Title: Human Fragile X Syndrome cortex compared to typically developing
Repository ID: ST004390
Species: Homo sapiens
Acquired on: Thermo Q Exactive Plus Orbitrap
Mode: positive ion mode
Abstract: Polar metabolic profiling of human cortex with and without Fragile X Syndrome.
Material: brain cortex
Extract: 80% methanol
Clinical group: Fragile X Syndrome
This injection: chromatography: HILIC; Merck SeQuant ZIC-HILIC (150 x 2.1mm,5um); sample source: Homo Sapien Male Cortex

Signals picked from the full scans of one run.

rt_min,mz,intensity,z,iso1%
0.15,74.097,5.0e6,-,-
0.22,104.107,2.7e6,1,5
0.22,185.111,1.1e6,-,-
0.24,74.097,5.3e6,-,-
0.32,144.982,6.4e6,1,4
0.32,103.956,8.4e5,-,-
0.49,171.113,1.5e6,-,-
0.59,74.097,8.8e6,-,-
0.59,88.076,4.3e6,-,-
0.59,215.154,2.7e6,-,-
0.59,146.980,2.6e6,-,-
0.66,74.097,8.7e6,-,-
0.66,86.097,1.7e6,1,5
0.78,146.980,1.6e6,-,-
0.88,158.096,4.0e6,-,-
0.88,104.107,1.3e6,-,-
1.00,88.076,3.8e6,-,-
1.00,113.108,9.8e5,-,-
1.07,131.162,6.8e5,1,5
1.10,113.108,9.8e5,-,-
1.15,171.113,1.6e6,-,-
1.19,130.159,9.2e6,1,9
1.19,158.096,5.3e6,-,-
1.19,123.055,1.5e6,-,-
1.22,144.982,6.5e6,1,4
1.22,104.107,1.1e6,-,-
1.24,171.113,1.6e6,-,-
1.27,130.159,9.1e6,1,9
1.27,113.108,9.3e5,-,-
1.29,171.149,6.1e6,-,-
1.29,88.076,3.4e6,-,-
1.29,123.055,1.5e6,-,-
1.29,98.985,1.3e6,-,-
1.34,171.113,1.9e6,-,-
1.39,836.543,3.9e6,1,53
1.39,904.590,7.3e5,1,53
1.41,790.559,2.3e6,1,48
1.41,627.534,2.2e6,1,46
1.41,788.543,8.8e5,1,47
1.41,475.297,6.6e5,1,33
1.41,577.519,6.5e5,1,40
1.44,663.453,4.5e6,1,49
1.44,485.290,2.4e6,1,30
1.44,502.316,1.8e6,1,35
1.44,353.196,1.2e6,1,22
1.44,84.509,1.1e6,-,-
1.44,680.480,1.1e6,1,46
1.46,171.149,4.3e6,-,-
1.46,782.569,3.6e6,1,52
1.46,144.982,2.5e6,-,-
1.46,806.569,2.4e6,1,54
1.46,808.583,1.2e6,1,45
1.46,401.341,1.0e6,1,29
1.46,338.341,7.7e5,1,27
1.46,768.554,7.5e5,1,44
1.48,732.554,4.4e6,1,45
1.48,758.569,3.1e6,1,47
1.48,810.600,3.1e6,1,49
1.48,792.553,1.6e6,1,49
1.48,834.600,1.1e6,1,59
1.48,776.555,7.2e5,1,48
1.51,760.585,3.0e7,1,47
1.51,706.538,2.0e6,1,41
1.51,184.073,1.8e6,1,6
1.51,84.509,1.6e6,-,-
1.51,84.620,7.5e5,-,-
1.51,746.569,7.2e5,1,52
1.51,449.348,6.6e5,1,25
1.53,734.569,1.2e7,1,44
1.53,376.259,3.5e6,1,24
1.53,786.600,2.7e6,1,49
1.53,729.589,8.1e5,1,51
1.56,393.286,4.6e6,1,21
1.56,788.616,4.4e6,1,48
1.58,731.606,6.2e6,-,-
1.58,703.574,9.6e5,1,45
1.63,144.982,1.5e6,-,-
1.63,146.980,7.6e5,-,-
1.65,657.235,5.0e6,1,31
1.65,732.609,2.9e6,1,26
1.70,583.324,1.2e6,-,-
1.72,366.139,6.0e6,1,15
1.72,810.680,9.5e5,1,55
1.72,524.372,8.9e5,-,-
1.72,828.692,7.0e5,1,51
1.75,570.282,7.2e5,1,38
1.77,258.243,3.2e6,1,16
1.77,522.355,2.3e6,1,28
1.77,933.508,1.4e6,2,103
1.77,919.492,9.9e5,2,95
1.80,496.340,7.2e6,1,27
1.80,759.637,1.8e6,1,51
1.80,934.512,9.0e5,-,-
1.80,292.202,7.9e5,1,14
1.82,258.116,1.8e6,1,14
1.82,331.205,1.3e6,1,19
1.82,260.131,8.2e5,1,16
1.82,255.159,6.5e5,-,-
1.84,171.149,3.8e6,-,-
1.84,144.982,3.5e6,-,-
1.84,146.980,1.6e6,-,-
1.89,204.105,1.0e7,1,11
1.89,290.269,3.4e6,1,17
1.89,163.112,1.7e6,1,13
1.89,813.683,1.2e6,-,-
1.92,155.154,1.9e6,-,-
1.92,215.154,1.4e6,-,-
1.92,261.127,1.4e6,1,14
1.92,104.107,1.3e6,-,-
1.92,123.081,7.4e5,1,13
1.96,814.685,7.2e5,1,42
1.99,226.180,3.1e6,1,14
1.99,158.096,2.4e6,1,11
1.99,244.191,1.0e6,-,-
1.99,388.254,6.5e5,1,17
2.01,156.138,1.7e6,1,9
2.01,279.170,1.7e6,1,18
2.01,190.090,1.6e6,-,-
2.01,344.228,1.3e6,1,15
2.04,245.186,2.5e6,1,13
2.06,283.175,2.5e6,1,12
2.06,300.201,1.8e6,-,-
2.06,265.154,1.4e6,1,14
2.08,657.235,7.3e6,1,28
2.08,274.092,5.5e6,1,11
2.08,239.149,4.5e6,1,11
2.08,231.170,3.6e6,1,11
2.08,292.102,2.1e6,1,11
2.08,218.085,2.0e6,-,-
2.08,238.107,2.0e6,1,12
2.08,216.069,1.8e6,-,-
2.08,239.139,1.7e6,1,14
2.08,120.081,1.2e6,-,-
2.08,220.096,1.0e6,1,13
2.08,275.142,8.9e5,-,-
2.08,358.207,8.5e5,-,-
2.08,402.233,8.4e5,-,-
2.08,248.131,8.2e5,-,-
2.08,204.123,7.7e5,-,-
2.08,576.571,7.6e5,1,38
2.08,158.118,7.0e5,-,-
2.08,553.233,6.7e5,-,-
2.11,185.128,1.7e6,-,-
2.11,144.982,8.8e5,-,-
2.11,186.112,7.2e5,-,-
2.16,162.058,1.4e6,-,-
2.18,156.102,6.9e5,1,10
2.23,171.113,2.2e6,-,-
2.23,195.123,1.7e6,-,-
2.30,144.982,2.3e6,-,-
2.30,114.092,2.1e6,-,-
2.30,146.980,1.0e6,-,-
2.30,185.111,7.0e5,-,-
2.33,118.086,5.7e6,-,-
2.37,171.149,4.4e6,-,-
2.37,213.098,1.1e6,-,-
2.37,265.118,9.5e5,-,-
2.40,162.058,2.1e6,-,-
2.45,152.071,1.2e6,1,11
2.45,144.066,1.2e6,-,-
2.45,104.071,8.8e5,-,-
2.47,171.149,5.4e6,-,-
2.47,158.096,2.9e6,-,-
2.47,144.982,2.8e6,-,-
2.47,146.980,1.3e6,-,-
2.47,86.097,1.2e6,-,-
2.47,104.107,9.6e5,-,-
2.47,83.061,7.2e5,-,-
2.54,111.092,7.1e5,-,-
2.57,151.096,6.6e5,-,-
2.59,158.096,3.1e6,-,-
2.64,183.078,2.7e6,-,-
2.67,192.069,1.2e6,-,-
2.69,171.113,1.7e6,-,-
2.83,153.066,1.6e6,-,-
2.86,136.039,9.1e5,-,-
2.88,144.982,6.0e6,1,3
2.91,148.043,9.7e5,-,-
2.93,74.097,5.8e6,-,-
2.93,88.076,3.2e6,-,-
2.95,153.066,4.1e6,-,-
2.98,123.060,1.6e6,-,-
2.98,123.050,1.3e6,-,-
3.03,123.055,2.2e8,1,7
3.03,124.052,1.6e6,1,9
3.07,80.050,1.6e6,1,8
3.07,123.052,1.4e6,-,-
3.07,123.061,1.3e6,-,-
3.10,136.039,1.8e6,1,8
3.12,171.149,7.3e6,-,-
3.12,199.180,2.3e6,-,-
3.12,190.050,1.6e6,1,11
3.12,139.123,9.7e5,-,-
3.17,246.170,9.2e5,1,14
3.19,104.071,8.8e5,-,-
3.24,153.066,1.2e7,1,7
3.24,205.064,7.5e5,-,-
3.27,250.093,3.7e6,1,12
3.27,155.154,2.7e6,1,10
3.27,148.043,2.4e6,-,-
